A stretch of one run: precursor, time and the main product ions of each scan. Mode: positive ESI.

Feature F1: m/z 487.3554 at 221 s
MINOR at m/z 401.277 319.122 149.100 144.016 123.044 109.061 95.042.
MAJOR at m/z 485.336 430.316.
DOMINANT at m/z 429.310.

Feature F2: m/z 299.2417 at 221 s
MINOR at m/z 297.204 255.193 245.207 189.139 179.142 175.120 161.100 153.059 149.100 147.084 145.065 141.058 135.082 125.998 125.057 111.040 110.063 97.057 91.013 83.041 79.008 71.038 67.006.
MAJOR at m/z 155.110 142.088 137.099 133.065 123.082 123.044 121.064 119.047 109.062 107.047 85.057 81.024.
DOMINANT at m/z 95.042.

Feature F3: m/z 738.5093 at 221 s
TRACE at m/z 736.481 723.628 705.623 443.273 440.221 437.261 413.281 393.286 389.219 379.236 355.268 355.237 344.300 321.227 305.238 199.086 179.088 173.103 167.062 149.100 147.084 147.047 145.068 133.050 125.058 123.043 113.021 107.032 95.045.
MINOR at m/z 735.496 735.440 425.209 399.261 369.253 341.252.
DOMINANT at m/z 738.511.

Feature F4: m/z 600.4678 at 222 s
TRACE at m/z 584.443 415.251 207.076 163.119 152.075 135.080 127.109 107.029 73.018 71.037.
MINOR at m/z 600.465 583.441 371.213 301.258 299.240 283.247 281.232 265.234 263.217 257.228 221.114 213.197 169.165 153.095 134.054 123.044 117.052 113.092 109.062 99.075 91.011 87.000 85.056.
MAJOR at m/z 177.083.
DOMINANT at m/z 133.050 89.016.

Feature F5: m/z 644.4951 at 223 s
MINOR at m/z 627.476 373.263 355.272 343.118 341.194 327.213 291.254 263.142 257.226 253.082 231.053 187.122 169.165 168.051 163.117 157.054 121.064 111.043.
MAJOR at m/z 642.399 641.431 641.387 574.408 342.256 181.094 177.094 155.074 141.057 139.077 133.050 123.079 123.043 113.021 95.043 89.017.
DOMINANT at m/z 573.396 341.251.

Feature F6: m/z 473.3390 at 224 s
TRACE at m/z 471.282 417.257 401.251 387.314 335.171 319.251 319.179 318.150 301.201 277.121 261.071 257.130 237.084 196.123 195.115 194.087 189.066 155.073 152.073 151.116 149.100 142.094 137.065 135.083 133.067 133.027 125.058 123.044 121.066 113.019 109.063 107.045 102.049 83.039.
MINOR at m/z 471.321.
DOMINANT at m/z 473.339.

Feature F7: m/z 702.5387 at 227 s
MINOR at m/z 702.538 700.525 700.440 699.525 699.402 685.506 619.437 511.381 503.306 371.214 355.271 277.158 271.247 269.082 226.135 221.115 193.097 189.103 184.044 183.183 181.096 179.088 178.085 175.064 160.010 139.042 134.054 123.043 117.052 115.035 106.022 85.057.
MAJOR at m/z 699.460 89.015.
DOMINANT at m/z 177.084 133.051.

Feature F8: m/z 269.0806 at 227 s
TRACE at m/z 243.045 227.025 223.034 197.015 185.013 184.006 136.970.
MINOR at m/z 254.056 253.048 242.050 240.039 239.031 226.021 225.014 214.015 212.005.
MAJOR at m/z 213.012.
DOMINANT at m/z 269.081 241.047.

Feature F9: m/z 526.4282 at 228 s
TRACE at m/z 524.833 524.343 523.401 265.144 195.096 183.179 181.092 178.087 175.118 163.117 161.100 155.075 145.067 144.012 141.057 139.078 137.059 135.052 134.054 123.079 109.060 101.018 95.042 90.020 85.056 71.037.
MINOR at m/z 328.190 283.155 239.128 221.113 121.064.
MAJOR at m/z 327.188 177.083 123.043.
DOMINANT at m/z 133.050 89.016.

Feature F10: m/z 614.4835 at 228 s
TRACE at m/z 355.267 315.276 311.240 265.145 239.127 229.194 195.097 181.094 159.083 123.079 121.065 81.023.
MINOR at m/z 614.484 612.363 611.363 597.452 481.199 424.329 415.244 371.216 327.188 288.163 283.156 221.114 183.183 144.012 141.129 134.053 123.042 104.993 99.075 85.057.
MAJOR at m/z 423.323 177.083.
DOMINANT at m/z 133.050 89.016.

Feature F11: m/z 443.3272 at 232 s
TRACE at m/z 441.205 363.216 357.239 329.168 275.140 236.107 177.093 173.106 165.058 163.121 151.114 151.079 149.099 144.016 142.087 139.076 139.040 137.095 137.061 135.084 133.032 128.071 123.046 119.049 113.057 111.042 109.062 67.005.
MINOR at m/z 441.342 441.309 381.384.
MAJOR at m/z 380.378.
DOMINANT at m/z 443.327.

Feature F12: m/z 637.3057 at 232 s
TRACE at m/z 527.180 473.175 338.014 295.092 239.026.
MINOR at m/z 583.247 526.180 469.112 394.081 147.083.
MAJOR at m/z 637.307 582.245 525.177 393.076 337.010.
DOMINANT at m/z 581.242.

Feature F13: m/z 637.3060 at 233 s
TRACE at m/z 527.182 409.172 353.252 342.201 323.133 295.091 237.087 231.055 174.984 133.065 109.994 83.003.
MINOR at m/z 635.462 633.457 583.247 526.181 469.113 394.079 365.182 359.211 341.200 338.013 309.116 239.026 223.071 210.061 147.084.
MAJOR at m/z 637.306 634.460 582.245 525.176 473.177 393.077 337.010.
DOMINANT at m/z 581.241.

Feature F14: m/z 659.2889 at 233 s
TRACE at m/z 656.451 656.329 639.318 521.225 391.151 381.326 342.148 319.155 284.166 269.231 223.113 186.123 186.089 184.044 181.056 177.085 161.103 159.086 153.096 145.070 141.057 135.081 125.057 123.043 121.066 119.049 95.042 93.025 89.017.
MINOR at m/z 657.458 657.376 583.248 363.316 133.051 109.061.
DOMINANT at m/z 659.290.

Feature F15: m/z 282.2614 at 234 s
MINOR at m/z 265.233 241.253 177.133 170.122 163.117 156.108 153.094 125.059 116.068 105.030 96.046 86.016 85.056.
MAJOR at m/z 247.221 139.077 128.070 123.079 111.077 109.061 100.034 97.023 81.025 79.008.
DOMINANT at m/z 282.261 240.247 149.100 135.081 121.063 114.053 111.041 107.045 97.059 95.043 93.027 83.040 69.021.

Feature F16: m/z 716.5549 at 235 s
TRACE at m/z 687.417 659.422 627.393 595.365 409.214 349.185 317.161 286.267 239.127 184.044 155.148 135.064 131.036 127.111 97.059 87.000.
MINOR at m/z 700.529 699.526 503.304 329.292 285.261 265.144 241.230 221.114 197.201 178.088 175.068 141.130 134.053 117.052 85.056 71.038.
MAJOR at m/z 716.554.
DOMINANT at m/z 177.083 133.050 89.016.

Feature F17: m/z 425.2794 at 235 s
TRACE at m/z 423.290 380.379 371.215 315.101 191.077 173.106 163.118 163.066 151.117 149.096 149.063 148.992 133.030 126.000 123.081 109.063 86.999.
DOMINANT at m/z 425.279.

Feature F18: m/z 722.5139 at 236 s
TRACE at m/z 689.413 685.438 563.340 507.342 503.321 475.319 410.217 318.164 229.136 184.047 121.063.
MINOR at m/z 720.459 719.493 688.422 687.418 660.422 659.419 628.398 627.396 599.398 596.371 568.378 567.371 536.346 535.341 409.214 377.187 350.193 349.191 345.158 317.160 289.163 285.131 257.133.
MAJOR at m/z 595.366.
DOMINANT at m/z 722.514.

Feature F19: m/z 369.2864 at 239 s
TRACE at m/z 353.346 352.346 324.307 314.157 303.005 299.044 285.998 283.015 281.034 268.955 268.243 266.980 201.213 167.024 158.124 124.075 123.080 91.014 72.998.
MINOR at m/z 284.993 200.211.
DOMINANT at m/z 369.287.

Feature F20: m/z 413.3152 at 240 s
TRACE at m/z 411.469 410.462 357.222 314.168 299.148 287.147 123.043 109.059 95.043.
MINOR at m/z 411.295 313.165 233.132.
MAJOR at m/z 413.315 356.218.
DOMINANT at m/z 355.215.

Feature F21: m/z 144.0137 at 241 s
TRACE at m/z 123.926 113.992 98.983 85.972 84.966 80.005 70.948.
MINOR at m/z 121.928 114.987.
MAJOR at m/z 144.014 126.001 111.983.
DOMINANT at m/z 112.990.

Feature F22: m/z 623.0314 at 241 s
TRACE at m/z 478.984 283.246 269.919.
MINOR at m/z 541.005 475.988 457.979 455.981 415.964 413.970 393.960 351.946 331.939 289.927.
MAJOR at m/z 558.014 477.983.
DOMINANT at m/z 623.033 540.003.

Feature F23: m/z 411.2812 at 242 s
TRACE at m/z 409.167 357.224 314.168 261.128 233.133 231.080 200.214 95.043.
MINOR at m/z 313.165 299.148 287.147 123.043.
MAJOR at m/z 356.218.
DOMINANT at m/z 355.215.

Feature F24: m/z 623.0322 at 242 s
TRACE at m/z 559.018 457.976 395.955 353.943 351.948 291.921 287.930.
MINOR at m/z 541.004 475.989 455.981 415.964 413.969 393.961 331.940 289.927.
MAJOR at m/z 558.015 477.983.
DOMINANT at m/z 623.032 540.003.

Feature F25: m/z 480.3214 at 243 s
MINOR at m/z 478.315 477.245 351.165 341.252 332.226 315.193 284.250 267.106 253.090 227.138 209.106 201.121 200.210 177.059 161.103 158.075 151.116 143.051 142.089 139.040 137.099 124.046 123.079 123.043 111.043 109.060 109.025 93.027.
MAJOR at m/z 477.311 283.244 200.118 199.123 157.070 133.065 119.047.
DOMINANT at m/z 226.135.

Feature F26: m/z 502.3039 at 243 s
TRACE at m/z 502.307 499.254 499.213 313.252 251.107 243.112 227.112 225.021 201.069 193.119 193.096 193.056 187.122 186.128 186.083 181.055 179.074 177.136 177.096 167.113 165.093 165.062 151.079 149.099 141.093 137.061 125.062 123.080 117.029 109.061 95.043 85.019.
MINOR at m/z 153.057 144.015.
DOMINANT at m/z 500.360 499.358.

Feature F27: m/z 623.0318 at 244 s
TRACE at m/z 373.954 333.935 177.084.
MINOR at m/z 541.007 478.978 457.975 455.981 415.965 413.966 393.961 351.948 331.941 289.925 133.050 89.016.
MAJOR at m/z 558.014 477.984 475.987.
DOMINANT at m/z 623.032 540.003.

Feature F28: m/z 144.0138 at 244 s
TRACE at m/z 127.999 114.985 98.984 97.966 84.965 80.003 71.955 70.948.
MINOR at m/z 126.001 113.992.
MAJOR at m/z 144.012 121.929 111.982.
DOMINANT at m/z 112.990.

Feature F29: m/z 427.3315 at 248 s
TRACE at m/z 409.363 381.380 282.257 270.227 198.161 195.073 187.085 183.035 149.101 135.080 124.077 123.042 99.002 83.039 81.025.
MINOR at m/z 425.312 380.381 372.220 371.212 370.231 355.219 343.116 312.152 233.132 228.248 201.217 198.198 137.061 121.066 115.036 109.060 107.045.
MAJOR at m/z 408.372 200.211 144.032.
DOMINANT at m/z 427.329.

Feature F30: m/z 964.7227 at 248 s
TRACE at m/z 961.669 485.282 397.227 353.201 327.184 239.126 161.086 156.152 155.146 111.078 107.029 99.074 97.058.
MINOR at m/z 949.711 948.703 947.689 523.361 357.324 269.259 265.143 225.234 221.115 219.098 178.089 175.067 169.163 134.055 131.033 87.000 85.056.
MAJOR at m/z 313.294 117.052.
DOMINANT at m/z 964.721 177.083 133.050 89.016.

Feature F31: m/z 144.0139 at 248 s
TRACE at m/z 127.004 123.928 114.986 113.994 103.916 98.983 97.964 81.009 80.002 71.953.
MINOR at m/z 121.929.
MAJOR at m/z 144.014 126.000 111.982.
DOMINANT at m/z 112.990.

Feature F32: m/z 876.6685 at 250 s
TRACE at m/z 874.556 463.327 441.259 353.204 269.267 155.145 141.128 134.055 113.095 99.076 90.018 71.037.
MINOR at m/z 860.653 859.643 793.575 462.321 461.318 357.329 265.145 225.233 221.115 178.087 175.067 169.165 161.085 131.036 117.053 111.078 97.059 87.000 85.056.
MAJOR at m/z 876.666 313.295.
DOMINANT at m/z 177.083 133.051 89.016.

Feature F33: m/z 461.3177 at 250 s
TRACE at m/z 459.321 458.332 458.251 336.168 335.168 322.193 321.185 315.222 297.257 291.059 268.125 236.114 225.019 218.103 208.141 200.219 196.974 181.090 172.069 158.010 156.039 155.039 152.038 151.041 141.057 139.077 139.043 137.097 137.063 133.066 127.037 125.021 123.045 107.045.
MINOR at m/z 174.985.
DOMINANT at m/z 461.317.

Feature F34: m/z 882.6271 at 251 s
MINOR at m/z 880.660 880.530 879.602 879.552 795.565 794.571 765.495 615.418 570.374 519.221 463.330 462.319 457.345 457.309 448.368 441.198 439.323 439.192 389.231 343.158 343.117 311.118 295.128 267.149 218.154 217.080 209.058 198.054 195.079 177.063 165.071 111.041.
MAJOR at m/z 461.316.
DOMINANT at m/z 882.624.

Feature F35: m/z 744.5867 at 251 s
TRACE at m/z 503.303 461.318 314.301 283.160 184.047 179.093 178.087 175.068 169.167 161.086 155.148 141.128 131.034 127.113 113.094 90.020 86.999 71.037.
MINOR at m/z 728.565 727.562 357.326 313.296 265.146 225.233 221.115 135.068 134.053 117.051 111.077 99.074 97.060 85.057.
MAJOR at m/z 744.586.
DOMINANT at m/z 177.084 133.050 89.015.

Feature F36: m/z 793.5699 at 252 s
TRACE at m/z 790.511 790.473 789.494 707.511 706.539 465.322 463.338 462.317 451.268 369.176 365.216 357.152 355.232 343.177 255.212 255.098 227.182 223.072 184.063 184.045 179.074 177.087 169.058 147.031 135.080 126.005 125.059 123.043 89.016.
MINOR at m/z 791.561 791.490 705.514 461.317 365.181 354.233.
DOMINANT at m/z 793.570.

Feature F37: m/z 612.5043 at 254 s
MINOR at m/z 610.342 609.340 595.478 373.074 372.088 371.217 360.015 357.324 313.295 303.005 301.045 300.046 286.991 285.991 239.073 224.039 221.115 167.025 117.054 113.094 91.014 86.999 85.056 73.000.
MAJOR at m/z 371.091 359.016 357.055 356.059 299.045 225.019 223.041 177.083.
DOMINANT at m/z 355.058 284.992 133.050 89.016.

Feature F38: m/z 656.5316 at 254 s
MINOR at m/z 621.428 569.409 461.319 389.243 326.323 175.103 159.050 128.115.
MAJOR at m/z 654.467 653.449 653.407 640.508 599.455 573.428 421.238 371.232 313.106 311.280 297.122 284.997 217.081 215.101 197.051 186.084 177.085 167.024 151.046 144.014 137.059 123.078 123.003 117.054 89.016 86.999.
DOMINANT at m/z 357.217 133.050.

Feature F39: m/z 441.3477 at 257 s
TRACE at m/z 439.225 439.192 380.380 311.128 271.299 270.296 235.103 228.249 215.233 209.053 186.086 181.102 181.059 180.059 179.075 165.094 155.037 151.045 149.100 144.014 137.097 137.024 135.083 127.040 123.079 121.025 109.064 100.069 88.068.
MINOR at m/z 439.328 193.054 142.087 141.094.
MAJOR at m/z 439.500.
DOMINANT at m/z 441.348 438.496.

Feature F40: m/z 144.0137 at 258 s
TRACE at m/z 127.996 126.024 114.986 113.978 96.970 80.007 70.946.
MINOR at m/z 144.014 126.000 121.929 113.996 98.984.
MAJOR at m/z 111.982.
DOMINANT at m/z 112.990.

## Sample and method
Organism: Pseudo-nitzschia multistriata
Mass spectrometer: impact HD
Material: culture supernatant (exometabolome)
Extract: methanol; C18 solid phase extraction
Data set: Pseudo-nitzschia multistriata
Repository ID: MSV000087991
